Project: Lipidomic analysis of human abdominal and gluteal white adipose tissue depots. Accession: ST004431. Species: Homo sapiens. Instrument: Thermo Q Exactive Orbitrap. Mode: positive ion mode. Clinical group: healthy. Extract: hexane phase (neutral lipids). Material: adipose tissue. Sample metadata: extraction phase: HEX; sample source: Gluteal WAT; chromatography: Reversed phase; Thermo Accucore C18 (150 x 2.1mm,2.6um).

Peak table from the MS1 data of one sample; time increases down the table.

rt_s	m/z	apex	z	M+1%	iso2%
1782	335.2573	7.9e4	-	-	-
1785	521.3831	3.1e5	-	-	-
1785	642.5336	8.8e4	-	-	-
1785	738.6627	8.8e4	-	-	-
1785	286.9079	8.1e4	-	-	-
1785	426.2194	7.9e4	-	-	-
1785	257.1368	7.9e4	-	-	-
1788	362.2267	8.4e4	-	-	-
1796	919.8173	8.6e4	-	-	-
1798	838.7489	7.4e4	-	-	-
1801	493.3517	1.8e5	-	-	-
1801	363.3115	9.7e4	-	-	-
1801	470.3344	8.4e4	-	-	-
1801	390.3229	8.2e4	-	-	-
1801	371.3277	8.1e4	-	-	-
1804	284.9109	2.3e5	-	-	-
1804	420.9693	7.7e4	-	-	-
1804	627.5411	7.3e4	-	-	-
1809	342.8696	3.1e5	-	-	-
1809	631.8108	1.1e5	-	-	-
1809	454.2941	8.7e4	-	-	-
1809	260.9497	8.6e4	-	-	-
1809	453.3993	7.6e4	-	-	-
1811	267.1586	1.1e5	-	-	-
1811	665.4624	8.6e4	-	-	-
1811	303.1585	8.5e4	-	-	-
1811	845.8027	7.4e4	-	-	-
1811	282.2801	7.1e4	-	-	-
1814	441.2990	7.2e5	-	-	-
1814	628.4999	1.2e5	-	-	-
1814	325.2010	9.0e4	-	-	-
1814	263.1649	9.0e4	-	-	-
1819	508.3865	9.5e4	-	-	-
1819	725.6138	8.4e4	-	-	-
1825	394.3029	2.2e5	-	-	-
1825	674.7763	1.2e5	-	-	-
1825	363.1726	8.8e4	-	-	-
1825	371.3277	8.3e4	-	-	-
1827	344.8666	2.0e5	-	-	-
1827	538.8011	1.5e5	-	-	-
1827	606.7886	1.4e5	-	-	-
1827	738.6625	8.1e4	-	-	-
1830	536.8041	1.5e5	-	-	-
1830	341.0945	7.7e4	-	-	-
1833	412.8544	3.7e5	-	-	-
1835	371.1022	8.7e4	-	-	-
1835	261.2220	8.5e4	-	-	-
1835	341.2331	8.1e4	-	-	-
1841	838.7490	7.4e4	-	-	-
1843	429.8444	9.7e4	-	-	-
1843	340.2938	9.1e4	-	-	-
1843	325.2380	8.7e4	-	-	-
1843	299.1475	7.4e4	-	-	-
1843	464.3596	7.2e4	-	-	-
1846	553.4615	1.3e5	-	-	-
1846	351.2534	8.3e4	-	-	-
1846	276.8791	7.5e4	-	-	-
1849	891.7856	1.9e5	-	-	-
1849	299.2225	1.1e5	-	-	-
1849	835.7668	9.3e4	-	-	-
1849	888.8036	8.4e4	-	-	-
1849	764.6785	7.2e4	-	-	-
1849	531.4096	7.2e4	-	-	-
1851	918.8125	1.6e5	1	49	-
1851	257.1368	9.8e4	-	-	-
1854	870.7574	9.9e4	-	-	-
1859	261.0776	1.7e5	-	-	-
1859	385.1552	1.7e5	-	-	-
1862	410.8575	6.1e5	-	-	-
1862	309.2060	2.9e5	-	-	-
1862	672.7791	1.3e5	-	-	-
1862	522.3864	1.1e5	-	-	-
1862	294.2413	9.6e4	-	-	-
1862	614.5692	9.1e4	-	-	-
1862	453.3991	9.1e4	-	-	-
1862	565.8202	8.9e4	-	-	-
1862	392.9378	8.8e4	-	-	-
1862	367.2473	7.9e4	-	-	-
1865	385.2358	1.6e5	-	-	-
1865	571.4622	1.4e5	-	-	-
1865	836.7355	1.0e5	-	-	-
1865	464.9128	9.9e4	-	-	-
1865	780.6718	8.0e4	-	-	-
1867	337.2168	1.0e5	-	-	-
1867	557.4466	9.9e4	-	-	-
1867	550.2192	9.4e4	-	-	-
1867	263.1650	8.5e4	-	-	-
1873	453.3267	2.3e5	-	-	-
1873	752.7927	1.8e5	-	-	-
1875	469.3305	2.6e5	-	-	-
1875	575.8488	8.7e4	-	-	-
1875	615.4874	8.7e4	-	-	-
1875	792.6732	8.1e4	-	-	-
1875	1032.7751	8.1e4	-	-	-
1875	799.6810	7.8e4	-	-	-
1878	425.2161	3.6e5	-	-	-
1878	659.2891	1.9e5	-	-	-
1878	514.8768	8.5e4	-	-	-
1878	764.6786	7.6e4	-	-	-
1878	341.0946	7.6e4	-	-	-
1883	642.5332	8.9e4	-	-	-
1883	271.1159	7.6e4	-	-	-
1886	371.3276	8.0e4	-	-	-
1886	340.2937	7.6e4	-	-	-
1889	773.2767	8.0e4	-	-	-
1891	284.9941	1.4e5	-	-	-
1894	570.4382	1.0e5	-	-	-
1894	453.3993	8.5e4	-	-	-
1897	540.4486	2.6e5	1	29	-
1897	267.1727	1.8e5	-	-	-
1897	699.7980	1.1e5	-	-	-
1897	497.4258	1.1e5	-	-	-
1897	459.3034	9.4e4	-	-	-
1897	335.2573	8.5e4	-	-	-
1897	446.3487	8.4e4	-	-	-
1899	348.9911	2.1e5	-	-	-
1899	488.9572	1.3e5	-	-	-
1899	619.3537	9.9e4	-	-	-
1899	337.2169	7.2e4	-	-	-
1902	686.4409	1.2e5	-	-	-
1902	300.2177	9.4e4	-	-	-
1902	693.8390	7.7e4	-	-	-
1905	455.3147	1.7e5	-	-	-
1905	615.4880	8.1e4	-	-	-
1905	497.8322	8.0e4	-	-	-
1905	687.2035	7.8e4	-	-	-
1907	644.4957	1.4e5	-	-	-
1907	299.1476	8.6e4	-	-	-
1910	416.3551	8.6e4	-	-	-
1913	888.7671	1.9e5	-	-	-
1913	648.4643	8.0e4	-	-	-
1915	818.7827	2.0e5	-	-	-
1915	569.4351	1.9e5	-	-	-
1915	865.7697	1.2e5	-	-	-
1915	954.7579	1.1e5	-	-	-
1915	903.7532	9.0e4	-	-	-
1915	1042.8037	8.7e4	-	-	-
1915	550.2193	8.2e4	-	-	-
1918	480.8421	3.1e5	-	-	-
1918	742.7637	1.0e5	-	-	-
1918	286.9079	8.2e4	-	-	-
1921	429.2414	7.1e5	1	28	-
1921	415.2738	3.3e5	-	-	-
1921	429.2624	2.0e5	-	-	-
1921	457.2758	9.0e4	-	-	-
1923	422.8829	5.5e5	-	-	-
1923	353.2308	7.9e4	-	-	-
1923	448.3516	7.8e4	-	-	-
1923	518.4070	6.9e4	-	-	-
1926	750.7954	2.8e5	-	-	-
1926	442.3026	2.2e5	-	-	-
1926	820.7803	1.3e5	-	-	-
1926	516.3934	9.2e4	-	-	-
1929	354.8953	3.9e5	-	-	-
1929	616.8175	2.4e5	-	-	-
1929	740.7666	1.1e5	-	-	-
1929	518.8848	9.1e4	-	-	-
1931	352.8984	1.2e6	-	-	-
1931	682.8079	3.1e5	-	-	-
1931	614.4845	2.6e5	3	145	-
1931	684.8049	2.3e5	-	-	-
1931	268.1996	1.4e5	-	-	-
1931	470.3341	9.3e4	-	-	-
1931	773.2761	8.4e4	-	-	-
1931	337.2742	7.7e4	-	-	-
1934	393.2997	8.7e5	-	-	-
1934	478.8453	4.6e5	-	-	-
1934	546.8329	4.3e5	-	-	-
1934	281.1745	1.6e5	-	-	-
1934	655.3371	9.0e4	-	-	-
1934	269.1752	8.8e4	-	-	-
1937	548.8299	3.0e5	-	-	-
1937	478.1796	9.7e4	-	-	-
1937	352.9849	8.6e4	-	-	-
1937	575.8487	8.0e4	-	-	-
1939	293.1739	1.1e5	-	-	-
1939	604.5394	9.5e4	-	-	-
1942	541.4521	7.9e4	-	-	-
1945	558.8586	3.5e5	-	-	-
1945	391.1083	2.0e5	-	-	-
1945	432.3330	9.9e4	-	-	-
1945	507.8609	9.5e4	-	-	-
1947	381.2259	1.1e5	-	-	-
1950	437.8765	3.7e5	-	-	-
1950	505.8645	3.2e5	-	-	-
1950	573.8519	3.0e5	-	-	-
1950	641.8395	2.4e5	-	-	-
1950	886.7685	1.3e5	-	-	-
1950	845.8019	1.3e5	-	-	-
1950	439.8731	1.2e5	-	-	-
1950	303.1586	9.9e4	-	-	-
1950	454.2940	9.8e4	-	-	-
1953	349.0610	2.9e5	-	-	-
1953	709.8269	2.1e5	-	-	-
1953	777.8145	1.7e5	-	-	-
1953	311.2580	1.6e5	-	-	-
1953	425.1355	1.4e5	-	-	-
1953	913.7883	1.1e5	-	-	-
1953	916.7978	1.1e5	-	-	-
1955	488.8740	1.4e6	-	-	-
1955	556.8616	1.3e6	1	9	-
1955	447.9052	1.1e6	-	-	-
1955	624.8491	1.1e6	1	10	34
1955	692.8366	9.3e5	1	15	34
1955	760.8240	8.2e5	-	-	-
1955	515.8932	8.0e5	-	-	-
1955	583.8809	7.7e5	-	-	-
1955	423.2002	7.4e5	1	19	-
1955	651.8682	6.9e5	-	-	-
1955	451.2316	6.7e5	1	25	-
1955	828.8115	6.5e5	-	-	-
1955	379.9175	6.1e5	-	-	-
1955	259.1332	5.6e5	-	-	-
1955	719.8556	5.4e5	-	-	-
1955	299.1110	5.0e5	-	-	-
1955	490.8708	5.0e5	-	-	-
1955	787.8430	5.0e5	-	-	-
1955	896.7995	4.5e5	-	-	-
1955	855.8304	4.4e5	-	-	-
1955	365.1062	4.1e5	-	-	-
1955	964.7859	3.9e5	-	-	-
1955	332.3320	3.3e5	-	-	-
1955	1032.7737	3.2e5	-	-	-
1955	343.2960	2.8e5	-	-	-
1955	762.8217	2.7e5	-	-	-
1955	340.3583	2.7e5	-	-	-
1955	311.9299	2.6e5	-	-	-
1955	1100.7605	2.2e5	-	-	-
1955	350.9880	2.1e5	-	-	-
1955	830.8091	2.1e5	-	-	-
1955	417.3466	2.0e5	-	-	-
1955	342.3740	1.9e5	-	-	-
1955	261.1110	1.7e5	-	-	-
1955	479.2630	1.7e5	-	-	-
1955	651.3367	1.5e5	-	-	-
1955	258.1367	1.2e5	-	-	-
1955	862.7508	1.2e5	-	-	-
1955	838.7519	1.1e5	-	-	-
1955	319.2254	1.1e5	-	-	-
1958	736.8591	1.5e6	-	-	-
1958	872.8337	1.3e6	-	-	-
1958	940.8215	1.1e6	-	-	-
1958	1178.7785	9.8e5	-	-	-
1958	256.9626	9.5e5	-	-	-
1958	668.8720	8.9e5	-	-	-
1958	270.9784	8.1e5	-	-	-
1958	273.1679	7.3e5	-	-	-
1958	460.9255	6.5e5	-	-	-
1958	528.9132	5.5e5	-	-	-
1958	596.9007	4.7e5	-	-	-
1958	351.1002	4.5e5	1	20	-
1958	474.9413	4.5e5	-	-	-
1958	365.2781	3.8e5	-	-	-
1958	923.8170	3.6e5	-	-	-
1958	542.9290	3.6e5	-	-	-
1958	664.8879	3.3e5	-	-	-
1958	392.9378	3.3e5	-	-	-
1958	800.8628	3.2e5	-	-	-
1958	833.8258	3.0e5	-	-	-
1958	732.8754	3.0e5	-	-	-
1958	406.9536	3.0e5	-	-	-
1958	610.9164	2.9e5	-	-	-
1958	991.8045	2.6e5	-	-	-
1958	284.3318	2.4e5	-	-	-
1958	1059.7923	2.3e5	-	-	-
1958	304.1550	2.3e5	-	-	-
1958	678.9034	2.1e5	-	-	-
1958	868.8530	2.0e5	-	-	-
1958	317.1156	1.7e5	-	-	-
1958	271.1891	1.6e5	-	-	-
1958	294.2412	1.5e5	-	-	-
1958	457.2779	1.3e5	-	-	-
1958	331.2100	1.3e5	-	-	-
1958	289.1785	9.8e4	-	-	-
1961	446.8888	1.3e6	-	-	-
1961	378.9011	9.4e5	-	-	-
1961	514.8767	9.1e5	-	-	-
1961	582.8639	8.4e5	-	-	-
1961	650.8517	6.6e5	-	-	-
1961	718.8393	5.5e5	-	-	-
1961	786.8266	4.5e5	-	-	-
1961	912.7835	3.8e5	-	-	-
1961	854.8140	3.8e5	-	-	-
1961	880.8220	2.8e5	-	-	-
1961	310.9135	2.6e5	-	-	-
1961	739.8367	2.2e5	-	-	-
1961	257.1368	1.7e5	-	-	-
1961	301.1631	1.0e5	-	-	-
1961	261.1315	1.0e5	-	-	-
1963	300.8961	1.3e6	-	-	-
1963	368.8837	1.1e6	-	-	-
1963	436.8717	1.1e6	-	-	-
1963	504.8595	9.5e5	-	-	-
1963	572.8472	8.9e5	-	-	-
1963	640.8347	6.4e5	-	-	-
1963	708.8220	5.7e5	-	-	-
1963	776.8094	4.4e5	-	-	-
1963	844.7968	4.0e5	-	-	-
1963	272.9452	3.1e5	-	-	-
1963	980.7711	2.5e5	-	-	-
1963	399.1791	2.0e5	-	-	-
1963	1048.7587	1.9e5	-	-	-
1963	340.9304	1.6e5	-	-	-
1963	656.8082	8.4e4	-	-	-
1966	544.8961	1.5e5	-	-	-
1966	612.8835	1.2e5	-	-	-
1966	292.1722	1.2e5	-	-	-
1966	680.8710	1.2e5	-	-	-
1966	314.0984	1.1e5	-	-	-
1966	748.8579	9.2e4	-	-	-
1966	816.8458	9.2e4	-	-	-
1969	408.9209	2.2e5	-	-	-
1969	476.9087	1.5e5	-	-	-
1969	714.7794	1.1e5	-	-	-
1969	646.7902	1.1e5	-	-	-
1969	252.1604	8.2e4	-	-	-
1969	782.7677	8.1e4	-	-	-
1971	374.8404	2.6e5	-	-	-
1971	442.8284	2.3e5	-	-	-
1971	510.8164	1.8e5	-	-	-
1971	578.8042	1.6e5	-	-	-
1971	550.8531	1.2e5	-	-	-
1971	686.8274	7.3e4	-	-	-
1971	620.5955	7.2e4	-	-	-
1971	629.4013	6.9e4	-	-	-
1971	638.2063	5.8e4	-	-	-
1971	453.8624	5.7e4	-	-	-
1971	804.2555	5.2e4	-	-	-
1971	611.7901	4.9e4	-	-	-
1971	255.0639	4.0e4	-	-	-
1974	306.8527	4.0e5	-	-	-
1974	492.8860	1.4e5	-	-	-
1974	414.8779	1.2e5	-	-	-
1974	426.8028	1.2e5	-	-	-
1974	254.1396	1.1e5	-	-	-
1974	482.8657	1.1e5	-	-	-
1974	448.7849	9.8e4	-	-	-
1974	634.8181	8.7e4	-	-	-
1974	699.8428	7.8e4	-	-	-
1974	586.2083	7.7e4	-	-	-
1974	615.5589	7.6e4	-	-	-
1974	593.5462	7.4e4	3	55	-
1974	516.7729	6.9e4	-	-	-
1974	638.4069	6.8e4	-	-	-
1974	664.8226	6.8e4	-	-	-
1974	647.2118	6.5e4	-	-	-
1974	700.0434	6.5e4	-	-	-
1974	322.8267	6.4e4	-	-	-
1974	702.8056	6.3e4	-	-	-
1974	691.2381	5.9e4	-	-	-
1974	579.2051	5.7e4	-	-	-
1974	608.5559	5.3e4	-	-	-
1974	647.4118	5.0e4	-	-	-
1974	656.0169	4.8e4	-	-	-
1974	602.9850	4.5e4	-	-	-
1974	837.2751	3.9e4	-	-	-
1977	284.8708	2.9e5	-	-	-
1977	262.8888	2.2e5	-	-	-
1977	424.8983	1.9e5	-	-	-
1977	278.9018	1.7e5	-	-	-
1977	346.8896	1.6e5	-	-	-
1977	404.8206	1.5e5	-	-	-
1977	498.8427	1.5e5	-	-	-
1977	382.8385	1.2e5	-	-	-
1977	504.7995	1.1e5	-	-	-
1977	352.8462	1.1e5	-	-	-
1977	566.8304	1.0e5	-	-	-
1977	601.0509	8.8e4	-	-	-
1977	630.2343	7.6e4	3	84	-
1977	420.8347	7.5e4	-	-	-
1977	691.0376	7.2e4	-	-	-
1977	664.6218	7.1e4	-	-	-
1977	572.7871	6.9e4	-	-	-
1977	673.4276	6.4e4	-	-	-
1977	682.4330	6.2e4	-	-	-
1977	488.8225	5.7e4	-	-	-
1977	640.7740	5.6e4	-	-	-
1977	735.2644	5.3e4	-	-	-
1977	744.0696	5.1e4	-	-	-
1977	270.9719	5.0e4	-	-	-
1977	579.0379	5.0e4	-	-	-
1977	752.6760	4.6e4	-	-	-
1977	571.5330	4.6e4	-	-	-
1977	859.2885	4.4e4	-	-	-
1977	726.6603	4.4e4	-	-	-
1977	717.8548	4.3e4	-	-	-
1977	682.0316	4.2e4	-	-	-
1977	699.6421	3.7e4	-	-	-
1979	430.8549	2.0e5	-	-	-
1979	436.8114	1.3e5	-	-	-
1979	655.8167	7.7e4	-	-	-
1979	510.7557	5.7e4	-	-	-
1979	330.8638	5.2e4	-	-	-
1979	538.8794	5.1e4	-	-	-
1979	708.6473	5.1e4	-	-	-
1979	612.8237	4.5e4	-	-	-
1979	600.7160	4.1e4	-	-	-
1979	655.6151	4.0e4	-	-	-
1979	608.0544	3.9e4	-	-	-
1982	368.8235	2.0e5	-	-	-
